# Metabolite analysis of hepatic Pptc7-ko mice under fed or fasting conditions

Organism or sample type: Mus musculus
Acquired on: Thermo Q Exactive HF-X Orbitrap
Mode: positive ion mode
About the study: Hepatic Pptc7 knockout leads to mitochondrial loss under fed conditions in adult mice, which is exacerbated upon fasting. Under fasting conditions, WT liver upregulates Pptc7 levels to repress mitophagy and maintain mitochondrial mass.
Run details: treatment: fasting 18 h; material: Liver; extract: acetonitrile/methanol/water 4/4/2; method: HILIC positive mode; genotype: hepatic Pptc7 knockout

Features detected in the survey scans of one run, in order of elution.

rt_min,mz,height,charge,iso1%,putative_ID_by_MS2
7.47,734.5688,1.9e7,1,41,
7.47,372.3108,6.4e6,-,-,
7.47,370.2951,4.2e6,1,22,CAR 14:1; C21H39NO4 [M+H]+
7.48,88.0763,2.4e7,1,4,
7.48,398.3265,1.0e7,1,25,CAR 16:1; C23H43NO4 [M+H]+
7.49,129.1024,3.2e6,1,7,
7.50,190.1260,3.8e6,1,11,C9H20NOS+
7.51,199.9991,9.5e6,1,7,
7.51,199.0012,5.8e6,-,-,
7.51,222.0550,3.6e6,1,9,
7.52,245.1860,2.1e7,1,12,
7.52,222.0050,4.8e6,1,6,
7.55,721.5070,8.8e6,1,49,
7.56,342.2638,4.0e6,1,21,
7.68,149.0186,2.2e7,1,4,
7.68,663.4536,5.4e6,1,44,
7.69,509.4315,4.0e7,1,33,
7.69,255.2192,3.2e7,2,33,
7.69,545.4081,6.0e6,1,29,
7.72,158.1540,4.7e7,1,10,
7.74,448.3408,7.4e6,1,26,CAR 20:4; C27H45NO4 [M+H]+
7.75,426.3577,6.9e7,1,27,C25H48NO4+
7.75,104.9927,1.2e7,1,3,
7.75,428.3744,4.2e6,1,36,
7.77,424.3421,7.3e7,1,27,C25H46NO4+
7.77,176.1282,2.7e7,1,8,C8H18NO3+
7.77,446.3245,5.6e6,1,27,
7.79,400.3421,1.4e8,1,25,C23H46NO4+
7.79,422.3250,1.3e7,1,27,
7.79,420.3088,3.4e6,1,26,
7.80,398.3266,5.3e7,1,25,C23H44NO4+
7.80,813.6843,4.1e6,1,53,SM 42:2;O2; C47H93N2O6P [M+H]+
7.80,526.2929,3.8e6,1,27,C27H45NO7P+
7.80,394.2944,3.5e6,1,23,C23H40NO4+
7.81,396.3110,1.3e7,1,26,C23H42NO4+
7.81,495.4156,3.3e6,1,31,C29H55N2O4+
7.82,135.0029,1.2e7,1,3,
7.82,386.3264,4.1e6,1,23,CAR 15:0; C22H43NO4 [M+H]+
7.82,248.2114,3.5e6,2,33,
7.83,164.0562,1.0e8,1,7,C6H14NS2+
7.83,370.2951,2.5e7,1,24,
7.84,372.3108,4.8e7,1,24,
7.84,172.1695,5.7e6,1,11,
7.84,482.3243,3.6e6,1,26,
7.85,368.2795,7.0e6,1,22,CAR 14:2; C21H37NO4 [M+H]+
7.87,524.3713,1.3e7,1,30,LPC 18:0; C26H54NO7P [M+H]+
7.87,703.5747,7.7e6,1,49,
7.87,546.3531,3.9e6,1,29,
7.88,522.3560,6.3e6,1,29,LPC 18:1; C26H52NO7P [M+H]+
7.89,454.2927,6.2e6,1,23,LPE 16:0; C21H44NO7P [M+H]+
7.89,118.1229,3.7e6,1,7,C6H16NO+
7.91,205.1547,5.2e7,1,10,
7.91,520.3402,1.5e7,1,29,LPC 18:2; C26H50NO7P [M+H]+
7.91,344.2794,1.2e7,1,21,
7.91,116.0709,7.9e6,1,5,C5H10NO2+
7.91,542.3218,4.4e6,1,27,
7.91,342.2637,4.3e6,1,20,CAR 12:1; C19H35NO4 [M+H]+
7.92,496.3397,7.1e7,1,26,LPC 16:0; C24H50NO7P [M+H]+
7.92,518.3219,2.0e7,1,28,LPC 16:0; C24H50NO7P [M+Na]+
7.96,186.9953,6.4e6,-,-,
7.96,146.0189,4.6e6,-,-,
7.96,268.9983,3.5e6,-,-,
7.97,150.0948,7.4e7,1,7,C6H16NOS+
7.97,544.3396,5.3e6,1,31,
7.97,90.0919,4.9e6,1,4,
8.00,316.2481,2.7e7,1,19,CAR 10:0; C17H33NO4 [M+H]+
8.00,522.3560,6.0e6,1,30,LPC 18:1; C26H52NO7P [M+H]+
8.01,314.2324,6.1e6,1,18,CAR 10:1; C17H32NO4 [M]+
8.01,116.1073,4.0e6,1,6,C6H14NO+
8.01,400.3421,3.8e6,1,26,C23H46NO4+
8.01,426.3577,3.2e6,-,-,C25H48NO4+
8.02,520.3400,1.6e7,1,28,LPC 18:2; C26H50NO7P [M+H]+
8.06,442.3528,1.3e7,1,26,CAR 18:1;O; C25H47NO5 [M+H]+
8.06,568.3399,7.2e6,1,30,LPC 22:6; C30H50NO7P [M+H]+
8.08,544.3397,1.0e7,1,33,LPC 20:4; C28H50NO7P [M+H]+
8.08,144.9822,3.7e6,1,5,
8.09,440.3370,8.6e6,1,27,CAR 18:2;O; C25H45NO5 [M+H]+
8.10,524.3711,3.7e7,1,29,LPC 18:0; C26H54NO7P [M+H]+
8.10,142.1227,6.4e6,1,9,C8H16NO+
8.11,416.3370,3.4e7,1,26,CAR 16:0;O; C23H45NO5 [M+H]+
8.11,414.3213,2.6e7,1,26,CAR 16:1;O; C23H43NO5 [M+H]+
8.11,522.3557,2.4e7,1,28,LPC 18:1; C26H52NO7P [M+H]+
8.12,288.2168,4.1e7,1,16,
8.12,412.3056,1.0e7,1,25,CAR 16:2;O; C23H41NO5 [M+H]+
8.12,721.5067,6.9e6,1,47,
8.12,546.3533,4.7e6,1,30,LPC 18:0; C26H54NO7P [M+Na]+
8.12,510.3556,4.1e6,1,28,
8.12,134.1176,3.4e6,-,-,C6H16NO2+
8.13,520.3401,7.2e7,1,29,LPC 18:2; C26H50NO7P [M+H]+
8.13,542.3217,1.9e7,1,29,
8.14,496.3398,2.8e8,1,27,LPC 16:0; C24H50NO7P [M+H]+
8.14,386.2899,9.8e6,1,23,
8.14,534.2955,6.9e6,1,26,
8.14,518.3219,9.4e7,1,26,LPC 16:0; C24H50NO7P [M+Na]+
8.14,104.1074,7.7e6,1,6,C5H14NO [M]+
8.16,494.3243,7.7e6,1,26,
8.20,166.0863,3.5e7,1,10,C9H12NO2+
8.20,120.0810,1.0e7,1,9,C8H10N+
8.28,118.1229,6.2e6,1,7,C6H16NO+
8.28,156.1383,3.8e6,1,9,
8.30,129.1024,3.4e6,1,7,C6H13N2O+
8.33,130.1228,1.8e7,1,7,C7H16NO+
8.33,260.1855,1.7e7,1,14,
8.38,132.1020,1.2e8,1,7,
8.38,176.0657,1.0e7,1,7,
8.40,88.0762,1.5e7,1,5,
8.41,218.1749,3.6e6,1,12,C11H24NO3+
8.42,160.0756,4.1e6,1,10,
8.45,86.0970,5.3e7,1,6,
8.49,148.0248,4.8e6,1,6,
8.50,174.1489,2.2e8,1,10,
8.53,205.0970,9.1e6,1,12,C11H13N2O2+
8.53,188.0704,4.4e6,1,11,
8.55,246.1698,6.0e6,1,13,
8.58,134.1175,9.1e6,1,7,C6H16NO2+
8.58,101.0713,3.1e6,1,4,C4H9N2O+
8.60,102.0918,8.1e6,1,5,
8.67,116.1073,3.6e6,1,7,C6H14NO+
8.80,186.9953,6.2e6,1,5,
8.80,146.0188,4.1e6,-,-,
8.84,104.9927,1.1e7,-,-,
8.86,232.1543,2.5e7,1,12,C11H22NO4+
8.87,150.0583,8.3e6,1,5,Methionine; C5H11NO2S [M+H]+
9.04,144.1019,1.3e7,1,8,
9.04,165.0509,1.1e7,-,-,
9.04,150.1125,7.9e6,1,6,
9.04,222.0548,4.9e6,1,9,
9.04,172.0943,3.9e6,1,6,
9.05,181.0284,2.9e7,1,7,
9.05,222.0049,7.6e6,1,7,
9.05,262.9814,4.4e6,1,7,
9.05,140.0018,3.3e6,-,-,
9.05,143.1179,3.2e6,1,7,C7H15N2O+
9.05,268.9982,3.2e6,1,7,
9.07,148.1332,7.5e6,1,8,C7H18NO2+
9.11,178.1437,4.0e6,1,8,
9.17,177.1346,1.2e7,1,7,
9.19,176.1393,1.9e7,1,7,
9.22,118.0866,5.8e8,1,6,
9.22,140.0682,1.7e8,1,6,
9.22,257.1469,8.8e7,1,10,C10H22N2NaO4+
9.22,235.1651,9.1e6,1,13,C10H23N2O4+
9.22,162.0500,4.0e6,1,7,
9.23,156.0420,1.2e7,1,6,
9.24,72.0814,9.5e6,1,4,
9.25,221.1858,3.1e7,1,12,
9.33,104.1075,6.3e8,1,6,C5H14NO [M]+
9.38,218.1386,1.9e7,1,11,
9.40,134.1176,6.1e7,1,7,C6H16NO2+
9.41,182.0811,9.2e6,1,10,Tyrosine; C9H11NO3 [M+H]+
9.47,189.0869,3.2e6,1,7,Aceglutamide; C7H12N2O4 [M+H]+
9.49,130.0863,8.6e6,1,7,C6H12NO2+
9.50,122.0813,1.2e7,1,4,
9.62,138.0550,2.9e7,1,8,3-Pyridylacetic acid; C7H7NO2 [M+H]+
9.62,160.0368,4.6e6,1,7,C7H7NNaO2+
9.64,137.0709,5.0e6,1,7,1-Methylnicotinamide; C7H9N2O [M]+
9.65,276.1804,4.5e6,1,15,CAR 6:0;O; C13H25NO5 [M+H]+
9.69,198.0872,3.7e6,1,8,N-Acetylhistidine; C8H11N3O3 [M+H]+
9.71,141.0658,6.5e6,1,6,
9.71,174.1237,5.4e6,1,7,C7H16N3O2+
9.73,204.1342,6.7e6,1,10,C8H18N3O3+
9.74,104.0711,5.3e7,1,5,
9.77,117.0742,7.5e6,1,2,
9.77,70.0658,6.3e6,1,4,
9.78,116.0710,1.3e8,1,0,
9.79,183.0434,7.8e6,1,5,
9.86,245.1608,8.0e6,1,11,C10H21N4O3+
9.89,262.1649,4.3e7,1,13,CAR 5:0;O; C12H23NO5 [M+H]+
9.90,167.0736,1.4e7,1,7,
9.90,168.0437,4.9e6,1,3,
9.97,359.1034,3.3e6,1,10,
9.98,786.1643,6.0e6,1,34,
9.99,146.0811,6.4e6,1,6,C6H12NO3+
9.99,88.0763,5.5e6,1,4,
9.99,189.1233,5.1e6,1,9,
10.00,106.0867,5.6e7,1,5,C4H12NO2+
10.05,120.1021,8.3e6,1,5,C5H14NO2+
10.09,148.0038,6.8e6,-,-,
10.13,143.0485,1.2e7,1,3,C2H11N2O3S+
10.14,126.0222,6.5e8,1,2,C2H8NO3S+
10.14,251.0364,9.3e7,1,4,
10.14,167.0485,5.9e7,1,4,
10.14,501.0658,3.5e7,1,12,
10.14,626.0805,2.4e7,1,17,
10.14,751.0951,8.3e6,1,23,
10.14,376.0510,7.8e6,1,7,
10.14,876.1096,7.5e6,1,24,
10.14,127.0214,5.0e6,-,-,
10.14,108.0117,4.1e6,-,-,
10.16,85.0289,7.9e6,1,4,
10.18,204.1231,9.2e8,1,10,C9H18NO4+
10.19,226.1049,4.2e6,1,10,
10.21,288.0746,1.5e7,1,8,C8H18NO8S+
10.21,574.0945,1.1e7,1,19,
10.21,204.3113,3.3e6,-,-,
10.22,385.1287,2.1e7,1,15,S-adenosylhomocysteine; C14H20N6O5S [M+H]+
10.24,104.1074,2.1e7,-,-,C5H14NO [M]+
10.25,120.1021,7.9e6,1,6,C5H14NO2+
10.26,248.1493,1.6e8,1,12,CAR 4:0;O; C11H21NO5 [M+H]+
10.27,181.0283,4.9e6,1,8,
10.28,196.0969,4.1e6,1,9,C10H14NO3+
10.30,132.0656,4.4e7,1,6,
10.30,344.2067,3.9e7,1,19,CAR 10:2;O2; C17H29NO6 [M+H]+
10.30,350.1015,4.3e6,1,17,
10.31,130.0864,2.8e7,1,6,C6H12NO2+
10.31,666.1321,1.6e7,1,23,
10.31,188.1281,3.6e6,1,9,C9H18NO3+
10.32,129.0660,4.8e7,1,5,C5H9N2O2+
10.32,175.1077,1.0e7,1,8,
10.32,106.0866,6.0e6,1,6,C4H12NO2+
10.32,143.0815,5.9e6,1,6,
10.33,120.0658,3.3e7,1,5,threonine; C4H9NO3 [M+H]+
10.33,136.0618,4.8e6,1,5,
10.33,102.0554,4.7e6,1,4,
10.34,342.1910,7.0e6,1,19,CAR 10:3;O2; C17H27NO6 [M+H]+
10.34,204.0983,3.4e6,1,10,
10.37,104.0711,5.1e7,1,0,
10.39,255.0973,5.9e6,-,-,Nicotinamide riboside; C11H15N2O5 [M]+
10.39,133.0608,3.4e6,1,5,
10.40,90.0555,4.2e7,1,4,
10.40,123.0555,5.7e6,1,6,C6H7N2O+
10.46,148.0790,7.9e6,1,6,C6H14NOS+
10.47,132.0769,6.3e8,1,5,C4H10N3O2+
10.47,263.1461,1.6e7,1,7,C8H19N6O4+
10.47,154.0586,1.3e7,1,5,
10.47,136.0481,3.7e6,-,-,
10.48,133.0738,7.4e6,1,3,
10.50,248.1491,1.4e7,1,10,CAR 4:0;O; C11H21NO5 [M+H]+
10.53,362.2171,9.0e6,1,19,C17H32NO7+
10.53,114.0665,6.1e6,1,5,
10.55,384.0891,3.9e6,1,16,
10.56,212.0528,1.9e7,1,8,
10.57,129.0660,8.4e6,1,5,C5H9N2O2+
10.57,330.1908,4.2e6,1,17,C16H28NO6+
10.58,252.0776,3.0e7,1,9,
10.58,268.0515,4.2e6,1,10,
10.58,481.1661,4.1e6,1,23,
10.58,251.0695,4.0e6,-,-,
10.59,459.1840,1.3e7,1,22,
10.59,288.1011,9.2e6,1,12,
10.59,810.1327,7.2e6,1,30,Acetyl-CoA; C23H38N7O17P3S [M+H]+
10.59,244.0749,6.6e6,1,4,
10.59,360.2014,6.3e6,1,19,
10.59,245.1066,6.3e6,1,11,
10.59,261.1015,4.9e6,1,7,
10.59,272.1239,3.4e6,1,11,
10.60,230.0958,1.4e8,1,10,C9H16N3O2S+
10.60,457.1684,3.1e7,1,21,
10.61,186.1059,1.1e7,1,8,
10.61,152.0488,9.7e6,1,3,
10.61,198.1236,6.4e6,1,10,
10.62,337.0996,1.9e7,1,12,
10.62,312.1163,9.2e6,1,11,
10.63,110.0274,1.1e8,1,0,
10.63,160.0968,2.9e7,1,8,
10.63,118.0613,1.9e7,1,3,
10.63,269.1164,6.1e6,1,9,
10.63,166.0862,5.5e6,1,11,
10.64,560.0790,2.3e7,1,18,C15H24N5O14P2+
10.64,92.0170,4.3e6,-,-,
10.64,290.1345,1.2e8,1,12,
10.64,176.1029,4.3e6,1,7,
10.66,608.0887,1.4e7,1,20,
10.66,204.0866,9.7e6,1,9,C8H14NO5+
10.66,138.0550,4.8e6,1,7,C7H8NO2+
10.66,186.0760,4.6e6,1,8,C8H12NO4+
10.68,217.1294,6.4e6,-,-,
10.72,147.0765,4.6e8,1,6,C5H10N2O3 [M+H]+
10.72,308.0910,2.9e8,1,11,
10.72,218.1386,2.4e7,1,10,C10H20NO4+
10.72,330.0728,1.5e7,1,11,
10.72,101.0714,5.2e6,1,4,C4H9N2O+
10.72,615.1749,4.3e6,1,21,
10.72,179.0484,3.8e6,1,5,
10.72,148.0737,3.8e6,1,6,
10.73,130.0501,2.0e8,1,6,
10.73,84.0450,3.1e7,1,5,
10.73,171.0763,1.5e7,1,9,C7H11N2O3+
10.74,768.1224,1.0e7,1,26,Coenzyme a; C21H36N7O16P3S [M+H]+
10.77,129.0660,6.5e7,1,6,C5H9N2O2+
10.77,176.1281,1.3e7,1,9,C8H18NO3+
10.77,83.0610,5.5e6,1,5,
10.79,132.0768,7.5e7,1,4,C4H10N3O2+
10.80,316.1754,9.2e7,1,16,CAR 8:2;O2; C15H25NO6 [M+H]+
10.82,318.1910,2.5e8,1,17,
10.82,146.0925,7.2e7,1,5,4-guanidinobutanoic acid; C5H11N3O2 [M+H]+
10.83,362.2172,6.0e6,1,19,
10.84,314.1596,1.3e7,1,17,C15H24NO6+
10.84,319.1498,4.5e6,1,14,
10.85,360.2014,1.6e7,1,20,
10.85,584.0888,6.1e6,1,19,
10.86,405.0093,2.1e7,1,9,Uridine 5'-diphosphate; C9H14N2O12P2 [M+H]+
10.86,104.0710,1.9e7,1,4,
10.86,133.0608,1.1e7,1,4,
10.86,589.0442,3.2e6,1,16,Uridine diphosphate glucose; C15H24N2O17P2 [M+Na]+
10.87,714.1152,7.6e6,1,23,
10.87,422.0357,4.0e6,1,10,
10.87,187.1077,3.5e6,1,10,
10.88,76.0399,1.6e7,1,2,
10.89,148.0605,3.3e8,1,6,C5H9NO4 [M+H]+
10.89,130.0500,6.0e7,1,5,
10.89,84.0450,2.6e7,1,5,
10.89,102.0554,1.2e7,1,4,
10.89,171.0763,5.0e6,-,-,C7H11N2O3+
10.91,106.0502,9.1e6,1,4,
10.91,198.1236,3.9e6,1,11,
10.91,117.0661,3.3e6,1,5,C4H9N2O2+
10.92,664.1162,7.2e7,1,25,
10.92,134.0448,9.9e6,1,5,C4H7NO4 [M+H]+
10.92,212.0950,3.5e6,1,16,
10.92,686.0980,3.5e6,1,25,
10.94,170.0923,3.4e7,1,9,
10.94,88.0398,3.2e6,-,-,
10.95,123.0555,1.3e7,1,7,
10.95,441.1548,6.7e6,1,18,
10.98,348.0702,4.3e8,1,11,
10.98,695.1333,3.0e7,1,25,
10.98,426.0473,1.4e7,1,14,
10.98,370.0520,6.0e6,1,11,adenosine 5'-monophosphate; C10H14N5O7P [M+Na]+
10.98,667.0828,4.2e6,1,18,
11.00,353.1120,7.1e6,1,13,
11.00,247.0937,3.4e6,-,-,
11.02,333.1403,4.2e7,1,13,C12H21N4O7+
11.02,248.0951,4.9e6,1,9,C10H18NO4S+
11.03,156.0768,7.2e7,1,7,C6H9N3O2 [M+H]+
11.03,175.0713,5.6e7,1,7,
11.03,110.0716,7.5e6,1,5,C5H8N3+
11.03,136.0618,1.5e7,1,6,C5H6N5+
11.03,88.0762,3.1e6,1,5,
11.04,176.0666,9.4e6,1,5,
11.07,302.1597,5.5e6,1,15,CAR 7:2;O2; C14H23NO6 [M+H]+
11.07,324.0588,3.2e6,1,10,
11.09,144.0655,4.8e7,-,-,C6H10NO3+
11.10,332.1701,3.5e6,-,-,
11.11,162.0761,3.8e8,1,7,C6H12NO4+
11.11,176.1029,1.3e8,1,7,Citrulline; C6H13N3O3 [M+H]+
11.11,159.0765,5.3e7,1,6,C6H11N2O3+
11.11,116.0709,1.6e7,1,5,
11.11,98.0605,1.1e7,1,5,C5H8NO+
11.11,76.0763,5.2e6,1,4,
11.11,113.0712,4.8e6,1,6,C5H9N2O+
11.12,334.1859,3.6e8,1,17,
11.12,90.0555,2.8e7,1,3,
11.12,198.0849,1.0e7,1,8,Citrulline; C6H13N3O3 [M+Na]+
11.12,145.0689,3.3e6,1,9,
11.14,304.1753,7.7e7,1,15,CAR 7:1;O2; C14H25NO6 [M+H]+
11.14,378.2120,1.4e7,1,18,
11.15,205.0819,3.6e6,1,11,
11.17,118.0866,2.0e8,1,6,
11.17,100.0761,2.3e7,1,6,
11.17,325.0429,1.4e7,1,11,
11.17,233.1495,6.2e6,1,10,C10H21N2O4+
11.17,649.0788,4.5e6,1,22,C18H27N4O18P2+
11.18,87.0446,7.3e6,1,4,
11.18,304.1390,4.7e6,1,14,
11.21,405.0092,2.0e7,1,9,Uridine 5'-diphosphate; C9H14N2O12P2 [M+H]+
11.21,598.0679,9.5e6,1,17,C15H26N3O18P2+
11.26,162.1125,1.3e9,1,8,C7H16NO3+
11.26,428.0365,4.2e7,1,11,
11.26,163.1095,5.2e6,1,5,
11.26,184.0944,3.9e6,1,8,
11.26,450.0184,3.3e6,1,12,Adenosine 5'-diphosphate; C10H15N5O10P2 [M+Na]+
11.30,349.0540,1.1e7,1,11,
11.30,137.0458,3.8e6,-,-,
11.31,173.0208,1.1e7,1,3,C3H10O6P+
11.32,746.0980,3.2e6,1,28,
11.34,248.1127,1.2e7,1,11,Malonylcarnitine; C10H17NO6 [M+H]+
11.34,86.0606,3.3e6,-,-,
11.35,104.0710,1.4e7,1,4,C4H10NO2+
11.35,332.1701,1.2e7,1,16,
11.35,132.1020,1.1e7,1,7,C6H14NO2+
11.35,170.0923,1.0e7,1,7,3-methylhistidine; C7H11N3O2 [M+H]+
11.35,87.0446,3.1e6,-,-,
11.36,216.0631,2.4e7,1,5,
11.36,320.1701,5.6e6,1,16,
11.37,334.1857,3.3e7,1,16,
11.42,290.1598,7.8e8,1,14,CAR 6:1;O2; C13H23NO6 [M+H]+
11.46,222.0793,8.1e6,1,8,C8H16NO4S+
11.46,181.0283,3.1e6,-,-,
11.49,170.0923,7.3e6,1,8,3-methylhistidine; C7H11N3O2 [M+H]+
11.49,324.0588,3.5e6,1,10,
11.50,156.0768,3.8e7,1,6,C6H9N3O2 [M+H]+
11.50,136.0618,6.0e6,1,6,C5H6N5+
11.50,447.0674,5.1e6,1,13,
11.50,306.1544,4.5e6,1,14,
11.50,110.0716,3.6e6,1,6,C5H8N3+
11.57,276.1442,2.6e8,1,13,
11.57,350.1807,8.9e7,1,17,
11.58,262.1284,3.4e7,1,11,CAR 4:1;O2; C11H19NO6 [M+H]+
11.60,118.0865,1.2e7,1,6,
11.61,212.0430,1.4e7,1,4,Phosphocreatine; C4H10N3O5P [M+H]+
11.61,320.1702,9.6e6,1,15,
11.61,245.1131,8.2e6,1,11,
11.61,324.0588,5.3e6,1,11,
11.61,114.0665,4.8e6,1,5,C4H8N3O+
11.62,364.0649,6.1e7,1,10,
11.62,277.1394,8.0e6,1,9,
11.62,727.1231,5.4e6,1,26,
11.62,386.0469,4.7e6,1,11,
11.62,152.0566,4.4e6,1,6,
